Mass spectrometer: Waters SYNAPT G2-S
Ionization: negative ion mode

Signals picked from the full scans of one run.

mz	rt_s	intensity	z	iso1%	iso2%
254.916	10	3.3e2	-	-	-
116.928	15	3.1e2	-	-	-
330.839	17	3.1e2	-	-	-
260.870	19	5.6e2	-	-	-
146.961	21	2.8e2	-	-	-
238.889	24	3.0e2	-	-	-
245.856	29	3.3e2	-	-	-
116.986	33	1.2e3	-	-	-
232.920	35	3.6e3	-	-	-
217.118	37	1.7e3	-	-	-
145.098	37	1.2e3	-	-	-
112.985	38	2.6e3	-	-	-
154.017	38	7.2e2	-	-	-
165.039	39	3.9e3	-	-	-
135.029	39	3.6e3	-	-	-
215.031	39	1.9e3	-	-	-
217.028	39	6.2e2	-	-	-
191.055	40	4.7e3	-	-	-
466.117	40	4.4e3	-	-	-
209.065	40	4.1e3	-	-	-
152.001	40	3.7e3	-	-	-
503.154	40	3.4e3	-	-	-
177.039	40	3.3e3	-	-	-
665.205	40	3.2e3	-	-	-
451.105	40	2.8e3	-	-	-
351.053	40	2.8e3	-	-	-
300.036	40	1.8e3	-	-	-
182.012	40	1.4e3	-	-	-
220.081	40	1.3e3	-	-	-
711.209	40	1.3e3	-	-	-
143.035	40	1.3e3	-	-	-
281.084	40	1.2e3	-	-	-
835.266	40	1.2e3	-	-	-
205.034	40	9.9e2	-	-	-
267.070	40	7.4e2	-	-	-
262.056	40	7.1e2	-	-	-
387.110	41	3.8e3	-	-	-
117.018	41	3.7e3	-	-	-
701.180	41	3.0e3	1	23	50
763.178	41	2.3e3	-	-	-
549.159	41	1.5e3	-	-	-
113.024	41	8.4e2	-	-	-
187.108	41	7.7e2	-	-	-
242.076	41	7.6e2	-	-	-
154.061	41	5.7e2	-	-	-
298.021	41	5.2e2	-	-	-
265.053	41	4.1e2	-	-	-
111.019	42	4.4e3	-	-	-
173.056	42	3.3e3	-	-	-
273.026	42	2.7e3	-	-	-
369.099	42	2.7e3	-	-	-
541.128	42	2.7e3	-	-	-
241.978	42	1.4e3	-	-	-
119.034	42	1.3e3	-	-	-
337.074	42	1.1e3	-	-	-
173.092	42	9.2e2	-	-	-
171.005	42	8.1e2	-	-	-
289.066	42	6.4e2	-	-	-
308.094	42	5.0e2	-	-	-
114.055	42	3.9e2	-	-	-
241.044	42	3.1e2	-	-	-
295.057	43	3.4e3	-	-	-
159.029	43	2.3e3	-	-	-
146.045	43	2.1e3	-	-	-
106.980	43	2.1e3	-	-	-
163.060	43	1.9e3	-	-	-
322.041	43	1.6e3	-	-	-
254.032	43	1.6e3	-	-	-
158.045	43	1.3e3	-	-	-
212.022	43	8.7e2	-	-	-
116.034	43	7.7e2	-	-	-
314.014	43	5.0e2	-	-	-
256.046	43	2.7e2	-	-	-
188.055	44	2.3e3	-	-	-
157.013	44	7.8e2	-	-	-
252.053	44	7.8e2	-	-	-
311.034	44	7.6e2	-	-	-
178.016	44	5.9e2	-	-	-
142.050	44	4.7e2	-	-	-
275.038	44	2.5e2	-	-	-
187.071	46	3.1e3	-	-	-
191.385	46	1.5e3	-	-	-
191.373	46	1.2e3	-	-	-
492.955	46	1.1e3	-	-	-
191.412	46	1.1e3	-	-	-
191.434	46	1.0e3	-	-	-
111.208	46	9.0e2	-	-	-
425.046	46	8.7e2	-	-	-
111.254	46	8.2e2	-	-	-
111.249	46	6.6e2	-	-	-
857.225	46	6.0e2	-	-	-
145.061	46	5.5e2	-	-	-
191.338	46	5.0e2	-	-	-
435.953	47	3.6e3	-	-	-
235.040	47	1.9e3	-	-	-
635.002	47	1.8e3	-	-	-
191.426	47	1.1e3	-	-	-
331.122	47	9.4e2	-	-	-
111.224	47	8.2e2	-	-	-
191.441	47	7.4e2	-	-	-
111.237	47	6.7e2	-	-	-
597.038	47	4.9e2	-	-	-
111.272	47	4.2e2	-	-	-
1181.327	48	2.6e3	-	-	-
650.974	48	1.7e3	-	-	-
310.966	48	1.2e3	-	-	-
208.027	48	1.1e3	-	-	-
152.985	48	9.9e2	-	-	-
391.028	48	9.7e2	-	-	-
191.394	48	8.1e2	-	-	-
245.028	48	7.8e2	-	-	-
191.313	48	5.7e2	-	-	-
191.217	48	4.9e2	-	-	-
339.030	48	4.8e2	-	-	-
473.907	48	4.6e2	-	-	-
332.948	48	4.0e2	-	-	-
111.076	48	3.3e2	-	-	-
103.039	49	1.9e3	-	-	-
565.049	49	1.2e3	-	-	-
695.177	49	9.3e2	-	-	-
601.119	49	7.6e2	-	-	-
425.038	49	5.5e2	-	-	-
348.083	49	5.2e2	-	-	-
314.096	49	4.5e2	-	-	-
428.039	50	4.5e3	-	-	-
127.039	50	3.0e3	-	-	-
271.054	50	1.3e3	-	-	-
251.075	50	1.2e3	-	-	-
220.974	50	1.1e3	-	-	-
200.055	50	8.9e2	-	-	-
198.040	50	3.1e2	-	-	-
215.113	51	3.1e3	-	-	-
156.029	51	1.9e3	-	-	-
347.037	51	1.6e3	-	-	-
290.086	51	1.4e3	-	-	-
112.040	51	7.8e2	-	-	-
111.045	51	7.3e2	-	-	-
110.024	51	7.1e2	-	-	-
427.045	51	6.0e2	-	-	-
341.105	51	4.5e2	-	-	-
355.032	51	2.5e2	-	-	-
187.071	52	3.3e3	-	-	-
145.024	52	1.8e3	-	-	-
173.056	52	1.7e3	-	-	-
224.022	52	1.3e3	-	-	-
359.044	52	1.2e3	-	-	-
195.050	52	1.0e3	-	-	-
155.046	52	7.7e2	-	-	-
161.045	52	6.2e2	-	-	-
169.061	52	4.8e2	-	-	-
359.153	52	4.8e2	-	-	-
154.050	52	3.1e2	-	-	-
327.069	53	4.4e3	1	11	-
362.046	53	3.1e3	-	-	-
389.104	53	2.9e3	-	-	-
211.000	53	2.5e3	-	-	-
210.043	53	2.4e3	-	-	-
346.052	53	2.2e3	-	-	-
189.980	53	2.1e3	-	-	-
191.000	53	2.0e3	-	-	-
111.020	53	1.9e3	-	-	-
130.050	53	1.8e3	-	-	-
174.040	53	1.8e3	-	-	-
313.112	53	1.3e3	-	-	-
367.030	53	1.2e3	-	-	-
206.011	53	1.2e3	-	-	-
412.085	53	1.2e3	-	-	-
328.101	53	1.2e3	-	-	-
131.034	53	1.2e3	-	-	-
182.996	53	1.0e3	-	-	-
216.050	53	8.6e2	-	-	-
267.107	53	7.5e2	-	-	-
217.081	53	5.6e2	-	-	-
186.039	53	3.8e2	-	-	-
128.035	54	4.4e3	-	-	-
124.040	54	3.5e3	-	-	-
329.084	54	2.6e3	-	-	-
160.061	54	2.4e3	-	-	-
113.024	54	2.4e3	-	-	-
145.013	54	1.8e3	-	-	-
133.050	54	1.8e3	-	-	-
218.012	54	1.6e3	-	-	-
323.041	54	1.6e3	-	-	-
141.018	54	1.5e3	-	-	-
268.047	54	1.4e3	-	-	-
165.019	54	1.3e3	-	-	-
279.016	54	9.9e2	-	-	-
142.050	54	5.5e2	-	-	-
248.023	54	5.1e2	-	-	-
114.055	54	4.0e2	-	-	-
207.013	54	3.6e2	-	-	-
436.087	54	3.4e2	-	-	-
467.085	55	2.1e3	-	-	-
244.974	55	1.8e3	-	-	-
551.154	55	1.3e3	-	-	-
172.061	55	8.9e2	-	-	-
234.990	55	6.6e2	-	-	-
184.956	55	4.7e2	-	-	-
127.003	55	4.3e2	-	-	-
358.023	57	4.8e3	-	-	-
